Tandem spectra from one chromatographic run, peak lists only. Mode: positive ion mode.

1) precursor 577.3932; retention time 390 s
(97.0703 14)
(109.0690 14)
(141.0220 47)
(149.1009 6)
(159.0341 14)
(161.1358 7)
(185.1358 7)
(203.1477 7)
(217.1610 6)
(231.1778 5)
(243.1771 5)
(253.1979 6)
(257.1927 36)
(258.1970 5)
(271.2076 17)
(272.2177 4)
(365.3217 13)
(383.3331 100)
(384.3366 33)
(385.3377 5)
(401.3447 28)
(402.3498 12)

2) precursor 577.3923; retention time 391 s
(97.0702 16)
(109.0688 10)
(131.0387 9)
(141.0226 51)
(145.1065 8)
(147.1217 9)
(159.0336 10)
(159.1231 8)
(161.1375 11)
(203.1449 10)
(239.1808 8)
(253.1986 11)
(257.1935 27)
(258.2010 9)
(271.2102 18)
(365.3225 17)
(366.3279 9)
(383.3340 100)
(384.3365 38)
(401.3430 28)
(402.3475 12)
(575.3965 9)

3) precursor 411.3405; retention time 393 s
(95.0908 13)
(105.0753 16)
(109.1079 14)
(123.1223 13)
(131.0911 13)
(133.1062 25)
(135.0848 29)
(145.1055 26)
(147.1224 15)
(149.1001 100)
(150.1035 17)
(157.1050 12)
(159.1223 29)
(161.1011 14)
(161.1363 22)
(175.1156 35)
(185.1372 11)
(189.1310 49)
(190.1371 12)
(199.1525 17)
(213.1663 17)
(255.2134 11)

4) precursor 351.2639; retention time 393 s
(123.0490 29)
(133.1078 24)
(138.0608 25)
(167.0401 19)
(179.0364 31)
(274.0949 23)
(325.2088 22)
(343.2213 23)
(349.2368 100)

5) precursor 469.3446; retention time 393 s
(85.0340 18)
(93.0751 7)
(95.0906 8)
(103.0818 7)
(131.0757 16)
(133.1069 8)
(135.1220 7)
(143.0896 6)
(149.1001 100)
(149.1356 9)
(150.1039 28)
(165.0961 6)
(175.1151 7)
(176.1167 8)
(184.0789 12)
(189.1307 40)
(190.1337 33)
(403.2361 7)
(412.3618 6)
(426.2035 7)
(466.3298 7)
(467.3132 20)

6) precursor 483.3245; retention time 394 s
(103.0811 5)
(116.0764 3)
(117.0961 3)
(125.1005 3)
(131.0727 6)
(133.1065 3)
(149.1005 16)
(159.1213 4)
(177.0595 6)
(189.1315 7)
(308.2973 55)
(309.2985 23)
(313.2171 4)
(333.2370 3)
(385.3506 4)
(411.3217 5)
(446.2911 12)
(446.7870 8)
(463.2897 4)
(481.3302 100)

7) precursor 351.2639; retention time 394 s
(95.0910 9)
(105.0770 10)
(123.0486 100)
(137.0637 12)
(189.1320 11)
(214.0757 9)
(305.2517 13)
(333.2518 11)
(349.2386 51)

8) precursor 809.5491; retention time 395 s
(131.0749 59)
(132.0788 18)
(351.2526 15)
(737.4994 100)
(738.5051 36)

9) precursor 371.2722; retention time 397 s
(93.0741 16)
(105.0744 17)
(109.1084 16)
(119.0903 20)
(121.1055 25)
(133.1069 28)
(135.1213 33)
(147.0861 19)
(147.1208 21)
(149.1004 30)
(149.1370 18)
(157.1042 19)
(161.0994 38)
(163.1169 35)
(175.1171 26)
(175.1514 29)
(189.1702 16)
(199.1505 19)
(217.1589 21)
(235.1723 100)
(236.1739 18)
(353.2486 42)

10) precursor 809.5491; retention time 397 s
(103.0801 18)
(117.0952 21)
(131.0746 87)
(132.0782 19)
(737.5013 100)
(738.5050 38)

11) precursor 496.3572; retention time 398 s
(86.1020 5)
(104.1120 23)
(125.0044 7)
(184.0771 100)
(185.0801 6)
(258.1127 3)
(313.2755 5)
(478.3299 4)

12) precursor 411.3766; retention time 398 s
(91.0592 9)
(93.0752 6)
(95.0909 6)
(107.0902 11)
(109.1061 8)
(119.0902 6)
(121.1069 7)
(133.1057 13)
(135.0853 10)
(135.1206 7)
(145.1049 7)
(147.1201 13)
(149.1000 100)
(150.1023 6)
(159.1204 17)
(161.1373 14)
(173.1384 6)
(174.1093 11)
(175.1150 36)
(189.1309 71)
(190.1350 14)
(203.1464 19)

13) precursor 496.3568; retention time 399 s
(86.1023 5)
(104.1118 25)
(125.0046 8)
(184.0772 100)
(185.0801 7)
(258.1129 3)
(313.2769 5)
(478.3315 3)

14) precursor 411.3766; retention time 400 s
(93.0768 9)
(95.0907 10)
(105.0764 9)
(121.1062 15)
(126.0246 8)
(133.1075 9)
(145.1071 9)
(147.1228 11)
(149.1011 100)
(149.1370 16)
(150.1036 13)
(157.1044 11)
(159.1200 12)
(161.1364 8)
(173.1365 11)
(175.1150 34)
(175.1549 8)
(189.1306 95)
(190.1357 10)
(203.1471 14)
(215.1845 8)
(335.1913 8)

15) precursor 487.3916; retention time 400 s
(107.0916 3)
(111.0862 3)
(121.1055 4)
(133.1052 3)
(135.1215 4)
(143.0926 2)
(147.1236 5)
(149.0976 5)
(149.1379 2)
(159.1216 4)
(161.1389 3)
(165.0924 4)
(184.0779 3)
(189.1680 3)
(233.1588 3)
(313.2753 3)
(441.3352 3)
(484.3506 100)
(485.2802 3)
(485.3539 33)

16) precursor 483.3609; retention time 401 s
(149.1004 5)
(189.1305 8)
(308.2954 6)
(481.3302 100)

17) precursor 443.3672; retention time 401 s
(109.1062 8)
(121.1052 4)
(123.1208 5)
(133.1045 4)
(135.1220 8)
(145.1059 5)
(147.1219 7)
(149.1006 100)
(149.1379 6)
(150.1031 11)
(151.0795 6)
(153.1324 5)
(159.1215 5)
(161.1381 5)
(165.0958 30)
(175.1153 14)
(189.1310 48)
(190.1349 7)
(203.1465 13)
(213.1664 4)
(423.3258 8)
(425.3445 13)

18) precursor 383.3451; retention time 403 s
(81.0756 27)
(93.0753 27)
(105.0747 37)
(107.0906 39)
(109.1056 39)
(119.0894 35)
(121.1062 44)
(131.0900 37)
(133.1050 62)
(135.1210 40)
(143.0891 26)
(145.1055 100)
(147.1209 77)
(149.1365 35)
(157.1054 94)
(159.1205 91)
(161.1371 55)
(173.1365 39)
(199.1523 29)
(213.1682 35)
(281.2290 28)
(365.3228 61)

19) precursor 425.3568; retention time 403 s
(85.0335 16)
(95.0901 4)
(105.0760 3)
(109.1048 5)
(119.0898 3)
(121.1066 4)
(122.0322 3)
(123.1205 5)
(135.1212 4)
(147.1232 4)
(149.1003 100)
(149.1363 5)
(150.1048 10)
(175.1158 12)
(187.1146 5)
(189.1308 38)
(189.1687 5)
(190.1337 6)
(201.1311 6)
(203.1474 10)
(309.2608 3)
(355.2653 5)

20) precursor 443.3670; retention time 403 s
(81.0753 6)
(93.0761 3)
(107.0903 5)
(109.1064 6)
(121.1059 5)
(123.1202 4)
(135.1210 5)
(147.1201 6)
(149.1003 100)
(149.1364 7)
(150.1042 11)
(151.0794 4)
(159.1211 5)
(161.1372 6)
(165.0948 6)
(174.1074 5)
(175.1154 13)
(188.1230 4)
(189.1310 61)
(190.1321 8)
(203.1465 16)
(425.3417 11)

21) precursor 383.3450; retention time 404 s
(81.0757 39)
(93.0752 22)
(95.0910 40)
(105.0748 54)
(107.0904 42)
(109.1056 42)
(121.1056 37)
(131.0900 40)
(133.1063 64)
(135.1214 41)
(143.0894 24)
(145.1057 97)
(147.1216 79)
(157.1054 100)
(159.1213 100)
(161.1362 47)
(173.1375 27)
(183.1211 24)
(185.1357 26)
(199.1520 33)
(213.1689 33)
(365.3228 49)

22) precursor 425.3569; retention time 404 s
(81.0762 4)
(85.0341 16)
(109.1065 4)
(119.0897 5)
(121.1059 3)
(133.1057 5)
(135.1198 8)
(144.1048 4)
(145.1057 4)
(149.1003 100)
(149.1377 6)
(150.1040 8)
(159.1212 5)
(175.1152 9)
(189.1314 46)
(190.1343 7)
(201.1312 5)
(203.1472 12)
(215.1810 4)
(309.2617 8)
(310.2657 4)
(355.2668 7)

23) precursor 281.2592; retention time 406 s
(79.0600 19)
(81.0758 66)
(83.0904 31)
(91.0590 22)
(93.0752 32)
(95.0902 100)
(97.1072 35)
(105.0739 39)
(107.0905 34)
(109.1062 56)
(119.0895 31)
(121.1063 39)
(123.1224 21)
(133.1049 49)
(135.1210 25)
(137.1360 14)
(147.1212 41)
(149.1361 29)
(161.1374 21)
(163.1525 20)
(175.1509 15)
(245.2313 16)

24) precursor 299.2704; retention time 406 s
(69.0762 22)
(79.0598 21)
(81.0756 58)
(83.0905 41)
(91.0597 23)
(93.0749 28)
(95.0907 100)
(97.0697 16)
(97.1062 43)
(105.0753 23)
(107.0905 44)
(109.1061 66)
(119.0903 30)
(121.1057 50)
(123.1216 30)
(133.1059 46)
(135.1213 40)
(147.1212 35)
(149.1375 30)
(161.1364 36)
(163.1528 27)
(175.1528 21)

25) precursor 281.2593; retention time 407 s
(67.0604 19)
(79.0600 22)
(81.0755 68)
(83.0910 47)
(91.0596 21)
(93.0752 37)
(95.0905 100)
(97.1058 36)
(105.0748 24)
(107.0903 43)
(109.1062 59)
(119.0901 39)
(121.1062 35)
(123.1217 20)
(133.1057 46)
(135.1213 30)
(137.1012 15)
(147.1209 35)
(149.1363 22)
(151.1165 14)
(161.1369 17)
(175.1515 14)

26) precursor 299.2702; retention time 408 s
(69.0759 20)
(79.0603 16)
(81.0756 66)
(83.0910 45)
(91.0594 24)
(93.0754 40)
(95.0908 100)
(97.0696 16)
(97.1063 39)
(105.0751 27)
(107.0903 35)
(109.1060 65)
(119.0904 35)
(121.1060 52)
(123.1215 24)
(133.1059 51)
(135.1214 40)
(147.1215 42)
(149.1367 27)
(161.1372 32)
(163.1526 20)
(175.1526 20)

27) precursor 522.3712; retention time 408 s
(86.1019 4)
(104.1120 24)
(125.0045 5)
(131.0738 4)
(184.0773 100)
(185.0801 7)
(258.1128 3)
(339.2951 4)
(504.3444 4)

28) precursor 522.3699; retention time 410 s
(86.1018 4)
(104.1118 21)
(125.0048 7)
(131.0750 7)
(184.0774 100)
(185.0827 6)
(258.1153 3)
(339.2912 3)
(519.3246 2)
(520.3354 3)

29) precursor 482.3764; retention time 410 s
(86.1014 20)
(98.9893 3)
(104.1121 85)
(105.1144 5)
(125.0042 39)
(149.1002 16)
(165.0954 5)
(166.0665 4)
(181.0299 17)
(184.0771 100)
(185.0806 7)
(189.1299 2)
(240.1030 21)
(301.2185 2)
(310.1476 3)
(356.1516 5)
(480.3460 62)

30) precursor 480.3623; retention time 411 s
(86.1019 18)
(95.0898 4)
(104.1117 78)
(105.1141 4)
(107.0902 3)
(125.0046 36)
(149.1002 9)
(165.0950 21)
(166.0679 8)
(166.0981 3)
(181.0294 17)
(184.0774 100)
(185.0826 6)
(187.1158 3)
(189.1297 3)
(203.1109 3)
(205.1247 5)
(240.1029 20)
(310.1502 3)
(337.2000 3)
(356.1494 6)
(425.3449 4)

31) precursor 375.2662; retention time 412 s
(81.0757 2)
(95.0908 6)
(107.0898 4)
(109.1077 3)
(121.1061 3)
(123.0489 7)
(123.0863 8)
(135.0858 3)
(137.0645 4)
(149.0623 3)
(150.0708 4)
(151.0796 100)
(152.0829 12)
(163.0793 7)
(165.0958 3)
(177.0957 6)
(189.0940 4)
(191.1103 27)
(192.1128 3)
(193.1615 2)
(203.1077 3)
(205.1261 6)

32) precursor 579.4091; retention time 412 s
(109.1060 7)
(135.1212 9)
(141.0224 50)
(147.1211 9)
(159.0332 10)
(161.1370 10)
(179.1834 7)
(187.1511 12)
(203.1833 9)
(205.1619 7)
(215.1833 7)
(241.1989 23)
(255.2135 18)
(257.2296 7)
(259.2098 13)
(273.2258 8)
(283.2449 7)
(367.3382 100)
(368.3419 31)
(385.3481 56)
(386.3524 17)
(577.3600 16)

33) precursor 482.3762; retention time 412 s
(86.1023 20)
(104.1118 84)
(105.1150 10)
(109.1057 4)
(125.0051 34)
(149.1003 13)
(165.0941 17)
(166.0669 4)
(181.0303 18)
(184.0772 100)
(185.0811 6)
(187.0395 4)
(189.1333 4)
(203.1446 4)
(205.1243 5)
(240.1037 13)
(310.1483 4)
(356.1521 8)
(421.3154 4)
(425.3406 4)
(439.3207 8)
(480.3474 53)

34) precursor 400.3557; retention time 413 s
(81.0772 6)
(85.0341 100)
(95.0901 12)
(105.0753 5)
(107.0904 5)
(109.1076 6)
(121.1077 5)
(133.1034 9)
(135.1217 5)
(144.1060 23)
(145.1043 6)
(147.1217 10)
(149.0995 6)
(149.1376 6)
(159.1193 6)
(173.1370 5)
(175.1517 8)
(239.2440 8)
(283.2646 5)
(341.2719 21)
(342.2772 6)
(383.3378 6)

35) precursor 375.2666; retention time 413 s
(123.0490 10)
(135.1215 7)
(137.0630 17)
(149.0624 8)
(149.1365 6)
(150.0729 4)
(151.0796 100)
(152.0817 6)
(163.0780 17)
(175.1553 6)
(177.0954 15)
(185.1393 5)
(189.0956 6)
(190.0999 4)
(191.1093 23)
(205.1258 10)
(337.2060 11)
(351.1860 9)
(355.2184 7)
(359.2627 5)

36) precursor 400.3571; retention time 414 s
(83.0900 8)
(85.0339 100)
(86.0376 6)
(95.0907 12)
(98.9895 6)
(105.0749 4)
(109.1058 4)
(131.0898 4)
(133.1066 4)
(144.1051 11)
(145.1065 6)
(147.1216 7)
(149.0995 7)
(159.1219 6)
(161.1356 8)
(173.1349 4)
(175.1454 4)
(199.0760 9)
(215.1834 4)
(239.2431 7)
(341.2711 16)
(342.2696 6)

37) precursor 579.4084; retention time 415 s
(95.0902 9)
(135.1246 8)
(141.0221 42)
(147.1204 9)
(161.1357 15)
(175.1523 9)
(187.1537 15)
(201.1689 9)
(203.1836 12)
(205.1631 8)
(215.1849 11)
(241.1983 12)
(255.2129 26)
(259.2127 9)
(283.2455 11)
(355.2677 15)
(367.3386 100)
(368.3419 23)
(385.3484 59)
(386.3489 13)
(577.3636 30)
(577.8636 16)

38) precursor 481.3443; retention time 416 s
(86.1021 3)
(104.1117 26)
(109.1049 2)
(125.0037 14)
(149.0999 10)
(151.0780 3)
(165.0965 9)
(166.0986 4)
(181.0303 7)
(184.0768 30)
(187.0406 46)
(188.0436 5)
(189.1286 3)
(205.0504 4)
(205.1265 4)
(236.0762 4)
(240.1039 9)
(315.2340 3)
(317.2474 100)
(318.2498 24)
(463.3214 3)
(479.3174 6)

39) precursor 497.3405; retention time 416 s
(109.1061 12)
(119.0910 12)
(123.1240 15)
(131.0753 42)
(165.0911 15)
(179.0764 18)
(184.0782 73)
(258.1216 28)
(479.3086 14)
(481.3136 12)
(495.3128 100)

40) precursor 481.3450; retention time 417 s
(86.1016 9)
(104.1121 37)
(109.1057 6)
(116.0749 9)
(121.1064 8)
(125.0047 18)
(133.1028 6)
(149.0997 18)
(163.1534 8)
(165.0952 21)
(181.0299 8)
(184.0766 54)
(187.0409 40)
(188.0447 6)
(191.1122 5)
(205.1296 6)
(224.0950 27)
(240.1049 10)
(317.2479 100)
(318.2509 19)
(479.2731 6)
(479.3110 9)

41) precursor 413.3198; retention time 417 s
(81.0755 7)
(95.0911 8)
(107.0895 11)
(119.0883 8)
(121.1063 12)
(123.0475 8)
(123.1192 10)
(133.1060 10)
(135.1218 16)
(137.0639 100)
(138.0677 7)
(145.1060 8)
(147.1223 9)
(149.1002 11)
(149.1349 9)
(161.1357 10)
(163.0804 15)
(177.0951 56)
(178.0982 9)
(189.0954 10)
(191.1100 21)
(203.1835 7)

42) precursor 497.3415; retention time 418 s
(93.0769 17)
(95.0889 16)
(121.1047 17)
(125.0046 14)
(131.0746 25)
(135.1233 17)
(149.0997 21)
(155.0148 13)
(184.0759 56)
(191.1107 16)
(212.1152 16)
(249.1839 14)
(258.1190 17)
(347.2564 20)
(462.2716 16)
(495.3084 100)
(495.3459 75)

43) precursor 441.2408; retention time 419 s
(95.0924 7)
(107.0911 12)
(109.1066 6)
(119.0903 8)
(121.1067 11)
(133.1047 15)
(135.1201 8)
(145.1056 10)
(147.1206 12)
(149.1004 100)
(150.1037 7)
(151.0789 12)
(161.1370 11)
(163.1189 6)
(165.0953 12)
(175.1184 10)
(175.1516 6)
(189.1313 59)
(190.1346 14)
(203.1460 7)
(257.0795 8)
(426.2075 9)

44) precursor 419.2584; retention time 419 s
(95.0903 10)
(109.1068 6)
(123.1216 8)
(147.1212 5)
(151.0792 7)
(151.1167 6)
(154.0673 7)
(169.0895 7)
(181.0892 6)
(182.0614 9)
(191.0722 6)
(195.1048 7)
(197.0843 100)
(198.0875 9)
(203.1100 5)
(217.0914 5)
(219.1048 7)
(231.1049 13)
(233.1219 5)
(235.1001 11)
(237.1148 9)
(263.1299 5)

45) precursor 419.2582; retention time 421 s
(93.0763 9)
(95.0896 14)
(107.0909 11)
(121.1066 15)
(123.1204 13)
(133.1052 12)
(135.1210 15)
(145.1047 9)
(147.1203 10)
(149.1376 10)
(151.0811 9)
(151.1161 12)
(161.1371 16)
(175.1524 11)
(181.0888 9)
(189.1659 10)
(197.0848 100)
(215.1840 9)
(231.1016 12)
(235.1005 12)
(257.2284 9)
(399.3273 29)

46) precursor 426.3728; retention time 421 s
(85.0341 100)
(95.0902 12)
(107.0902 14)
(109.1050 15)
(121.1073 11)
(122.0319 20)
(123.1226 8)
(133.1055 14)
(135.1201 9)
(144.1068 24)
(147.1190 13)
(149.1014 22)
(149.1346 8)
(151.0809 8)
(159.1208 7)
(161.1391 7)
(173.1368 7)
(177.1690 7)
(189.1336 9)
(233.1943 7)
(367.2881 18)
(371.2954 19)

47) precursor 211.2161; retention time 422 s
(67.0605 15)
(69.0764 10)
(79.0597 13)
(81.0756 100)
(82.0790 7)
(83.0907 20)
(93.0741 7)
(95.0637 5)
(95.0910 80)
(96.0943 9)
(97.1055 7)
(105.0471 5)
(109.1062 49)
(111.1209 11)
(123.1221 28)
(137.1355 19)
(150.0714 6)

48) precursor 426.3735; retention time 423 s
(85.0336 100)
(109.1057 15)
(121.1056 16)
(123.1217 10)
(133.1040 11)
(135.1227 22)
(144.1084 17)
(149.0984 13)
(149.1378 22)
(151.0799 22)
(159.1203 13)
(161.1353 18)
(163.1521 11)
(173.1366 11)
(175.1502 11)
(191.1102 16)
(215.1830 18)
(235.1715 10)
(261.1892 14)
(367.2864 19)
(371.2971 77)
(372.3002 13)

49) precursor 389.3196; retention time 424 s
(81.0746 21)
(93.0755 24)
(95.0901 36)
(107.0896 29)
(119.0903 26)
(121.1060 28)
(126.0274 19)
(133.1052 48)
(135.1211 37)
(147.1210 45)
(149.1386 31)
(159.1204 25)
(161.1361 48)
(163.1525 29)
(173.1375 22)
(175.1519 25)
(187.1528 28)
(201.1651 26)
(215.1823 35)
(261.1878 21)
(321.2613 26)
(371.2971 100)

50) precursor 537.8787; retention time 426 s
(87.0492 35)
(103.0438 65)
(103.0840 24)
(117.0947 100)
(131.0742 41)
(132.1054 29)
(157.1266 30)
(161.0990 24)
(175.1363 90)
(184.0762 86)
(205.1118 39)
(233.1748 33)
(255.1595 25)
(303.1485 32)
(361.1849 64)
(419.2262 38)
(429.2885 26)
(477.2659 54)
(504.3258 43)
(504.8278 28)
(511.3348 35)
(535.3159 42)

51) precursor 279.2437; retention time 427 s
(81.0745 49)
(93.0751 100)
(95.0903 80)
(97.0329 25)
(107.0890 49)
(109.0702 28)
(119.0899 24)
(121.1059 41)
(131.0911 33)
(133.1036 25)
(135.0846 25)
(135.1232 27)
(147.1211 49)
(149.0247 57)
(153.0960 23)
(153.1340 23)
(225.1892 60)
(239.2028 39)

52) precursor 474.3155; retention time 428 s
(95.0918 14)
(99.0863 15)
(107.0895 22)
(121.1068 20)
(131.0767 27)
(133.1070 17)
(147.1205 14)
(149.0993 60)
(159.1183 13)
(161.1371 20)
(165.0948 70)
(189.1297 46)
(194.1103 22)
(201.0992 32)
(217.1607 13)
(230.1200 23)
(259.1446 23)
(307.1573 13)
(438.2913 100)
(438.7922 69)
(439.3100 15)
(472.3430 13)

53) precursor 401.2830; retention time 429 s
(81.0764 3)
(95.0907 4)
(107.0898 3)
(109.1055 3)
(119.0901 3)
(121.1056 5)
(123.0858 5)
(133.1059 4)
(135.1209 6)
(137.0630 2)
(147.1196 3)
(149.1372 3)
(151.0800 100)
(152.0837 12)
(177.0938 10)
(177.1305 3)
(189.0936 2)
(191.1104 29)
(192.1133 3)
(199.1537 3)
(205.1276 13)
(217.1261 3)

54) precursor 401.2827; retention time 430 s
(81.0775 3)
(93.0757 2)
(95.0910 6)
(107.0893 4)
(121.1051 3)
(123.0836 7)
(135.1214 6)
(149.1364 4)
(151.0799 100)
(152.0829 14)
(161.1344 3)
(165.0946 2)
(177.0934 7)
(177.1331 3)
(189.0938 4)
(191.1105 33)
(192.1133 4)
(195.1415 4)
(203.1102 5)
(205.1256 14)
(206.1288 3)
(217.1254 2)

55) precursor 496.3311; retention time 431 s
(86.1008 65)
(87.0497 27)
(95.0896 29)
(98.9902 35)
(107.0913 28)
(116.0750 100)
(117.0949 26)
(133.1059 21)
(135.1228 21)
(155.0146 60)
(161.1405 22)
(165.0953 32)
(184.0782 26)
(331.1772 42)
(331.2124 28)
(389.2180 30)
(447.2606 36)
(467.3128 21)
(479.3541 22)
(493.3091 20)
(493.3504 31)
(494.3018 23)

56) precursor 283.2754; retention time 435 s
(69.0758 31)
(79.0596 20)
(81.0761 40)
(83.0907 53)
(93.0749 42)
(95.0907 45)
(97.0698 30)
(97.1061 44)
(107.0903 53)
(109.1058 35)
(111.0843 26)
(111.1214 13)
(121.1055 54)
(125.1012 21)
(135.1208 60)
(139.1157 28)
(149.1368 38)
(153.1320 22)
(163.1536 30)
(177.1687 20)
(247.2462 14)
(281.2505 100)

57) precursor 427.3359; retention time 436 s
(107.0896 3)
(109.1055 2)
(121.1068 2)
(123.0840 3)
(123.1201 2)
(135.1205 5)
(151.0796 100)
(152.0836 9)
(153.1315 3)
(165.0952 5)
(175.1160 2)
(177.0947 4)
(189.0940 2)
(191.1099 22)
(192.1129 3)
(203.1105 2)
(205.1257 10)
(339.2241 5)
(357.2354 4)

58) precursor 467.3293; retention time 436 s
(126.0684 4)
(149.1002 12)
(151.0815 7)
(193.1274 3)
(194.1293 6)
(261.1849 2)
(317.2477 100)
(318.2511 20)
(319.2525 3)
(465.2994 10)

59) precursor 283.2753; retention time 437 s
(69.0764 55)
(79.0602 28)
(81.0753 58)
(83.0909 87)
(93.0751 77)
(95.0907 89)
(97.0699 59)
(97.1067 64)
(107.0907 99)
(109.1054 50)
(111.0856 36)
(121.1059 100)
(125.1003 31)
(135.1214 91)
(139.1161 31)
(149.1366 58)
(153.1318 22)
(163.1526 40)
(167.1465 16)
(177.1684 23)
(191.1841 17)
(281.2498 68)

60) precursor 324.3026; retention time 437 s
(62.0673 11)
(67.0605 18)
(79.0600 15)
(81.0755 68)
(83.0911 12)
(91.0590 15)
(93.0743 27)
(95.0905 88)
(105.0747 19)
(107.0907 19)
(109.1058 41)
(119.0894 15)
(121.1057 22)
(123.1214 17)
(133.1052 22)
(135.1212 19)
(147.1222 17)
(149.1378 11)
(161.1376 15)
(163.1532 11)
(306.2827 100)
(307.2679 29)

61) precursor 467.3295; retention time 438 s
(106.0685 3)
(145.1044 3)
(149.1005 43)
(150.1034 6)
(151.0799 7)
(152.0853 4)
(153.0576 3)
(165.0945 4)
(189.1324 5)
(193.1209 4)
(217.1225 3)
(257.0751 4)
(272.1022 6)
(317.2472 100)
(318.2505 16)
(319.2565 5)
(373.3104 3)
(381.2444 3)
(452.2176 5)
(465.3020 34)

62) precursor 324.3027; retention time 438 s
(62.0668 15)
(67.0605 24)
(79.0600 23)
(81.0755 79)
(83.0910 11)
(91.0589 19)
(93.0744 28)
(95.0907 100)
(98.0650 10)
(105.0747 18)
(107.0901 18)
(109.1059 47)
(119.0901 18)
(121.1062 19)
(123.1216 15)
(133.1055 22)
(135.1210 13)
(147.1213 17)
(149.1359 9)
(161.1379 13)
(306.2820 71)
(307.2677 26)

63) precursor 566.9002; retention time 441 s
(87.0497 37)
(99.0858 16)
(103.0448 41)
(108.0895 15)
(117.0965 100)
(119.0752 16)
(131.0729 16)
(132.1064 15)
(147.0701 19)
(157.1272 19)
(165.0947 70)
(175.1360 69)
(233.1778 24)
(255.1586 17)
(313.1996 16)
(361.1862 34)
(419.2303 47)
(477.2677 24)
(533.3485 22)
(535.3041 18)
(540.3584 36)
(563.3752 17)

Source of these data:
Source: Mus musculus
MS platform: impact
Preparation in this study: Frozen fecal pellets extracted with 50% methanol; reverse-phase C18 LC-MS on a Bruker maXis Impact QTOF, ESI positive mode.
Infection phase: post
Time: day 7 post-infection
Extract: 50% methanol
Method: LC-MS C18 positive ESI, maXis Impact
Treatment: Trypanosoma cruzi infection (CL+Luc)
Health: Chagas disease (infected)
Material: feces
Latitude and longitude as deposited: 32.84 N, 117.26 W
MassIVE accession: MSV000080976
